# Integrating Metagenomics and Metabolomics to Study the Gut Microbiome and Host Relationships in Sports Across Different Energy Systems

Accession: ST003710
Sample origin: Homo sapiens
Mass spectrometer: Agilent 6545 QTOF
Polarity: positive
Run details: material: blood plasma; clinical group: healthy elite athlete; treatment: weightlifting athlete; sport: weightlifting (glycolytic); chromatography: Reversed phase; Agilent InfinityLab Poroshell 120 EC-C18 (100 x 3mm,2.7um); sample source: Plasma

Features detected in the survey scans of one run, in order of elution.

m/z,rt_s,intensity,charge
105.945,1242,1.4e3,-
119.090,1243,1.3e3,-
121.072,1247,1.3e3,-
77.941,1248,1.5e3,-
90.957,1249,2.1e3,-
88.942,1260,1.4e3,-
156.975,1261,1.6e3,-
86.937,1265,1.4e3,-
118.098,1266,1.3e3,-
56.942,1275,1.6e3,-
97.008,1278,2.4e3,-
84.938,1278,1.3e3,-
222.112,1280,1.8e3,-
67.935,1287,1.3e3,-
75.974,1288,1.3e3,-
116.973,1290,2.0e3,-
179.881,1290,1.3e3,-
75.974,1298,1.4e3,-
77.941,1301,1.6e3,-
138.963,1304,1.3e3,-
